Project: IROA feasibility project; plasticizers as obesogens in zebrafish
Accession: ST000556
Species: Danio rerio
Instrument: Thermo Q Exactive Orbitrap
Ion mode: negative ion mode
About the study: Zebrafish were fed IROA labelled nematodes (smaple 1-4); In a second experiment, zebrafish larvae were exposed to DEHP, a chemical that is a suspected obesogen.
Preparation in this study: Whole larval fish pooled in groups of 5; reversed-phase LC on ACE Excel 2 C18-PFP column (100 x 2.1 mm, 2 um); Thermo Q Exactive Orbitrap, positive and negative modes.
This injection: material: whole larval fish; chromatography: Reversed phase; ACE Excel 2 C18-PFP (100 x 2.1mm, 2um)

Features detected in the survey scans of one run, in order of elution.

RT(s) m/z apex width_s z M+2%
667 179.071 6.6e4 4 - -
667 446.906 2.3e4 29 - -
667 213.149 1.2e5 3 1 -
667 180.079 4.5e4 4 - -
669 92.007 8.1e4 12 - -
669 190.051 2.6e4 2 - -
669 90.998 2.2e4 6 - -
669 307.130 4.5e4 3 1 -
669 232.915 2.4e4 30 - -
670 240.059 1.3e5 3 - -
670 223.028 9.5e4 2 - -
670 241.056 7.5e4 3 1 -
670 275.037 2.7e4 2 - -
670 113.989 9.6e4 84 - -
670 285.065 4.0e4 3 1 8
670 301.166 4.6e4 2 1 -
670 114.990 4.0e4 31 - -
671 356.132 6.9e4 2 1 -
671 92.025 5.5e4 8 - -
671 197.021 4.4e4 8 - -
671 139.999 3.0e4 3 - -
671 265.143 2.3e4 2 - -
671 91.030 1.9e4 21 - -
672 281.002 3.6e4 6 - -
672 197.990 2.1e4 6 - -
672 285.170 1.9e4 2 - -
672 125.097 6.1e4 3 1 -
673 237.075 8.7e4 3 1 -
673 140.986 7.5e4 83 - -
673 211.134 3.9e4 3 1 -
673 88.988 2.0e4 3 - -
673 299.186 9.9e4 3 1 -
673 353.233 2.7e4 2 1 -
673 112.979 2.2e4 8 - -
674 112.989 7.6e4 15 - -
674 93.008 4.1e4 5 - -
675 92.025 5.1e4 3 - -
675 351.218 4.5e4 3 1 -
676 90.998 2.4e4 6 - -
676 93.008 3.5e4 3 - -
676 100.961 2.1e4 32 - -
677 227.129 1.3e5 3 1 -
677 92.025 5.6e4 3 - -
677 255.160 2.1e4 2 1 -
678 171.066 1.4e5 3 1 -
678 356.132 6.0e4 2 1 -
678 287.186 3.6e4 4 1 -
678 199.097 4.3e4 4 1 -
679 146.939 1.0e5 83 - -
679 374.907 1.8e4 29 - -
679 447.135 2.1e4 3 1 -
679 520.909 1.9e4 29 - -
679 187.134 4.7e4 3 1 -
679 188.951 1.1e5 4 1 71
679 290.198 2.0e4 12 - -
679 256.939 2.0e4 3 - -
680 190.928 1.2e5 31 - -
680 144.962 2.9e4 4 - -
680 83.036 2.1e4 30 - -
681 316.947 8.4e4 29 - -
681 452.921 2.9e4 29 - -
681 231.931 1.9e4 30 - -
681 83.024 6.3e4 3 1 -
681 229.144 2.0e4 3 - -
681 129.976 9.6e4 30 - -
681 221.082 6.0e4 2 - -
681 238.931 4.1e4 29 - -
681 306.919 3.8e4 29 - -
681 243.160 2.4e4 3 - -
681 94.980 2.1e4 18 - -
682 185.118 2.6e4 3 - -
682 248.960 1.5e5 30 - -
682 384.936 4.0e4 29 - -
682 90.999 2.3e4 4 - -
683 112.989 6.1e4 2 - -
683 152.035 3.3e4 5 - -
683 146.966 4.3e4 30 - -
684 239.129 2.2e4 2 - -
684 468.086 4.9e4 1 - -
684 91.030 2.1e4 9 - -
684 536.072 1.8e4 1 - -
684 462.067 3.8e4 2 - -
684 390.069 3.2e4 2 - -
684 164.835 1.9e4 1 - -
684 462.071 4.6e4 2 - -
684 687.211 2.4e4 2 - -
685 620.230 3.3e4 2 - -
685 410.052 3.2e4 1 - -
685 92.025 6.7e4 7 - -
685 93.007 4.9e4 8 - -
685 360.110 4.8e4 3 - -
685 302.098 8.0e4 3 - -
685 301.104 6.1e4 2 - -
685 293.139 5.9e4 2 - -
685 160.842 4.9e4 3 - -
685 162.839 4.6e4 2 - -
685 348.167 4.5e4 3 - -
685 384.083 4.5e4 3 - -
685 619.223 1.2e5 2 - -
685 613.207 8.4e4 2 1 -
685 310.129 5.9e4 2 - -
685 609.194 4.8e4 1 - -
685 389.997 2.9e4 2 - -
685 164.072 2.5e4 2 - -
686 832.333 9.5e4 1 1 -
686 98.996 7.3e4 3 - -
686 118.066 6.3e4 2 - -
686 92.007 1.0e5 17 - -
686 146.061 2.5e4 3 - -
686 264.574 1.0e5 1 - -
686 287.185 5.3e4 2 - -
686 162.839 4.6e4 1 - -
687 916.372 9.9e4 1 1 -
687 189.784 9.4e4 2 - -
687 229.423 9.2e4 2 - -
687 303.687 7.7e4 2 - -
687 658.233 4.1e4 1 - -
687 228.706 3.7e4 1 - -
687 652.220 2.1e4 1 - -
687 388.112 8.2e4 3 - -
687 238.891 5.5e4 45 - -
687 100.003 8.3e4 3 - -
687 215.010 6.2e4 215 - -
688 401.111 1.5e5 2 1 -
688 955.383 1.2e5 2 1 11
688 130.065 8.7e4 2 - -
688 116.050 4.6e4 2 - -
688 349.140 8.3e4 2 - -
688 228.695 4.2e4 2 - -
688 302.577 3.7e4 2 - -
688 363.091 8.0e4 3 - -
688 399.123 6.5e4 3 - -
688 697.246 5.0e4 2 - -
688 449.065 2.9e4 2 - -
688 501.080 4.7e4 3 - -
688 155.108 3.9e4 2 - -
688 423.094 3.3e4 3 - -
688 507.095 5.1e4 2 1 -
688 765.235 2.3e4 2 - -
688 100.961 2.3e4 5 - -
689 293.139 2.0e4 2 - -
689 429.080 1.9e4 2 - -
689 89.024 3.3e4 168 - -
689 176.936 2.7e4 55 - -
689 237.115 2.0e4 2 - -
689 83.024 6.7e4 12 - -
690 112.989 6.6e4 9 - -
690 248.981 6.3e4 5 1 -
691 294.985 2.0e4 5 - -
691 94.980 2.0e4 12 - -
691 183.103 2.2e4 3 - -
691 304.914 1.9e4 29 - -
691 265.143 4.6e4 2 1 -
691 249.113 2.4e4 3 1 -
692 83.036 2.1e4 4 - -
693 310.930 5.0e4 68 - -
693 211.134 3.2e4 3 - -
693 178.949 3.2e4 50 - -
693 378.919 3.6e4 62 - -
693 166.924 2.9e4 57 - -
693 221.118 2.3e4 3 - -
693 127.015 2.1e4 161 - -
693 196.025 3.8e4 63 - -
693 331.248 3.5e4 3 1 -
693 176.960 2.2e4 54 - -
694 387.286 4.6e4 3 1 -
694 164.927 8.9e4 58 - -
694 313.145 2.5e4 3 1 -
695 158.978 6.1e4 54 - -
695 446.907 1.9e4 67 - -
695 343.224 2.6e4 2 1 -
696 270.208 4.3e4 2 1 -
696 315.217 1.8e4 3 - -
697 179.071 1.4e5 3 1 -
697 257.176 7.4e4 3 1 -
697 146.961 6.5e4 54 - -
697 164.957 5.1e4 139 - -
698 500.276 6.9e4 7 - -
698 165.056 3.3e4 4 1 -
698 313.202 2.1e4 5 1 -
699 251.092 6.4e4 3 - -
699 331.238 3.3e4 3 - -
699 207.102 2.7e4 3 1 -
699 501.281 2.4e4 7 - -
699 87.008 3.3e4 133 - -
699 83.036 1.9e4 33 - -
699 285.206 4.1e4 3 1 -
699 91.030 2.4e4 19 - -
699 321.133 2.1e4 2 1 -
700 255.160 3.0e4 2 - -
700 397.221 1.0e5 4 1 -
700 237.113 3.0e4 3 1 -
700 365.210 2.6e4 3 - -
700 465.208 2.1e4 3 - -
700 377.232 1.1e5 3 1 2
700 227.165 4.3e4 3 1 -
701 223.134 5.0e4 2 1 -
701 353.233 3.5e4 3 1 -
702 331.249 3.8e4 5 1 -
703 92.007 7.8e4 9 - -
703 109.041 2.2e4 22 - -
704 92.025 7.3e4 33 - -
704 453.177 9.5e4 2 1 5
705 112.979 2.8e4 3 - -
706 113.017 1.9e4 20 - -
707 83.024 6.6e4 120 - -
707 112.989 6.1e4 7 - -
707 311.185 9.9e4 3 1 -
707 193.087 1.0e5 3 1 -
707 91.030 2.4e4 3 - -
709 112.998 6.1e4 5 - -
709 253.181 3.1e4 2 1 -
709 325.202 4.0e4 2 1 -
709 313.165 2.7e4 3 1 -
710 85.004 7.2e4 27 - -
710 237.150 2.5e4 3 1 -
711 476.278 2.8e4 5 - -
711 241.145 2.6e4 10 - -
711 287.223 2.1e4 2 - -
712 207.139 9.1e4 3 1 -
712 347.161 7.5e4 2 1 -
712 273.087 3.4e4 2 1 -
713 201.992 6.8e4 3 - -
713 203.988 2.0e4 4 - -
714 331.248 4.8e4 2 1 -
714 329.196 2.8e4 2 1 -
714 231.931 2.1e4 210 1 -
714 307.156 3.4e4 3 1 -
714 90.999 2.5e4 18 - -
716 117.019 2.8e4 3 - -
716 305.081 2.7e4 3 1 -
716 91.030 2.4e4 60 - -
716 218.986 2.1e4 3 - -
716 93.008 4.0e4 18 - -
717 112.998 6.5e4 6 - -
717 314.161 4.4e4 3 1 -
717 240.088 3.2e4 3 - -
717 197.082 2.1e4 2 - -
718 368.976 5.8e4 3 1 -
718 453.177 2.0e4 2 1 -
719 92.007 8.5e4 19 - -
720 93.008 3.5e4 3 - -
720 112.955 1.8e4 83 - -
720 183.103 2.6e4 3 1 -
720 377.159 2.4e4 3 1 -
721 253.144 2.8e4 2 1 -
721 279.157 2.5e4 2 1 -
721 412.966 5.0e4 3 - -
721 201.150 2.2e4 3 - -
722 93.007 3.4e4 2 - -
722 112.998 6.3e4 11 - -
722 297.208 1.9e4 3 - -
724 166.051 2.0e4 5 - -
724 213.056 1.9e4 3 - -
724 191.108 3.5e4 3 1 -
725 279.160 4.6e4 2 1 -
726 211.134 2.1e4 4 - -
726 329.196 1.9e4 3 1 -
726 112.989 5.4e4 2 - -
726 199.133 2.2e4 3 - -
726 92.007 7.9e4 10 - -
726 177.092 4.5e4 3 1 -
726 236.141 7.6e4 3 1 -
727 236.105 1.0e5 2 1 -
727 221.154 8.7e4 2 1 -
727 429.151 4.7e4 2 1 -
727 329.153 4.6e4 2 1 28
727 220.146 4.2e4 2 - -
727 351.133 2.9e4 2 1 34
727 273.207 4.7e4 2 1 -
728 395.243 5.9e4 3 1 -
728 431.220 2.4e4 3 1 25
729 90.999 2.6e4 37 - -
730 128.959 2.2e4 158 - -
730 169.123 3.7e4 3 1 -
730 377.159 5.3e4 3 1 -
731 269.176 1.9e4 3 - -
732 112.989 5.4e4 3 - -
733 307.156 3.7e4 3 1 -
733 93.008 3.5e4 21 - -
733 92.007 7.5e4 3 - -
733 346.974 6.0e4 3 - -
734 85.004 8.6e4 45 - -
734 243.196 6.9e4 3 1 -
734 92.025 5.3e4 3 - -
736 283.191 4.7e4 6 1 -
736 435.296 2.9e4 2 1 -
737 287.222 3.4e4 3 1 -
737 524.280 4.3e4 3 1 -
739 355.177 2.4e4 3 1 -
740 112.989 6.3e4 7 - -
740 343.213 7.1e4 3 1 -
740 435.296 1.2e5 2 1 4
740 92.025 5.5e4 5 - -
740 425.267 3.4e4 2 1 35
741 197.963 4.4e4 62 - -
741 307.156 2.0e4 3 1 -
742 313.239 4.0e4 5 1 -
742 92.007 8.4e4 12 - -
742 588.333 7.0e4 7 1 -
743 500.276 1.5e5 3 1 6
743 309.170 1.1e5 5 - -
743 83.036 2.1e4 32 - -
744 431.182 2.7e4 2 1 -
744 121.944 1.9e4 63 - -
745 287.223 3.7e4 2 1 -
745 92.928 1.9e4 60 - -
745 277.180 5.6e4 2 1 -
745 310.175 2.5e4 5 - -
746 476.277 5.2e4 3 1 -
747 341.233 5.2e4 4 1 -
748 146.966 8.7e4 58 - -
748 285.206 8.7e4 3 1 -
749 93.008 3.1e4 2 - -
749 92.007 7.7e4 5 - -
750 271.191 9.2e4 3 1 -
750 564.331 6.1e4 7 1 -
751 96.960 3.7e4 46 - -
751 377.159 2.5e4 3 1 -
751 333.134 2.2e4 3 - -
752 315.254 2.9e4 3 1 -
752 93.008 3.5e4 13 - -
752 112.989 5.6e4 5 - -
752 297.152 2.8e4 10 - -
752 437.241 8.8e4 3 1 -
752 785.476 6.9e4 2 1 57
753 92.007 7.8e4 7 - -
753 92.025 5.4e4 6 - -
754 112.998 6.5e4 3 - -
754 488.239 4.0e4 5 1 -
755 586.314 2.7e4 3 1 -
756 307.115 9.3e4 3 1 -
756 195.139 4.4e4 3 1 -
756 324.106 3.3e4 3 1 -
758 255.197 1.5e5 3 1 -
759 207.139 2.3e4 3 - -
759 301.097 2.7e4 3 1 -
759 171.139 8.7e4 3 1 -
760 215.165 2.7e4 3 - -
760 379.175 2.7e4 2 1 -
761 333.169 1.9e4 2 - -
761 85.004 7.5e4 4 - -
762 297.152 3.2e4 5 1 -
762 92.007 7.8e4 9 - -
762 329.233 5.7e4 4 1 -
762 92.025 5.4e4 10 - -
762 588.333 2.6e4 5 1 -
763 315.254 1.4e5 3 1 4
764 239.129 8.5e4 3 1 -
764 195.139 1.8e4 3 - -
764 205.123 1.9e4 2 - -
765 92.025 5.2e4 3 - -
766 351.133 5.4e4 3 1 35
766 93.008 3.6e4 8 - -
766 193.159 2.6e4 2 - -
766 429.151 6.8e4 3 1 -
766 329.153 4.6e4 2 1 37
766 378.155 3.3e4 2 1 -
766 497.138 2.9e4 3 1 -
766 90.998 2.4e4 17 - -
766 213.149 2.1e4 2 - -
766 257.211 2.0e4 3 - -
767 112.998 6.2e4 9 - -
767 85.004 7.4e4 93 - -
767 383.241 3.1e4 3 1 -
768 91.022 6.8e4 3 - -
768 349.055 3.9e4 3 1 55
768 297.047 3.9e4 2 - -
768 359.084 3.2e4 2 1 25
768 227.071 1.9e4 3 - -
768 316.075 2.2e4 3 - -
768 112.989 5.1e4 3 - -
769 183.139 2.3e4 3 1 -
770 299.223 2.8e4 3 1 -
771 335.051 6.7e4 3 1 -
771 92.025 5.5e4 5 - -
772 309.175 1.2e5 3 1 -
772 112.998 5.8e4 2 - -
772 92.025 5.5e4 2 - -
773 93.008 3.4e4 7 - -
773 91.030 2.4e4 5 - -
774 249.149 7.8e4 2 1 -
774 112.989 4.9e4 2 - -
775 92.025 4.9e4 4 - -
776 524.279 2.7e4 3 1 -
776 249.113 1.1e5 3 1 -
776 311.170 8.8e4 12 1 -
777 263.166 1.1e5 3 1 -
777 112.979 1.9e4 3 - -
778 92.007 7.9e4 11 - -
778 112.998 6.1e4 5 - -
778 383.241 1.4e5 3 1 5
778 351.230 3.4e4 3 1 35
778 451.230 2.9e4 3 1 -
778 285.206 5.9e4 2 1 -
778 112.989 5.6e4 12 - -
779 92.025 5.6e4 4 1 -
780 363.143 1.9e4 3 - -
780 353.199 7.2e4 3 1 -
781 243.196 4.2e4 3 1 -
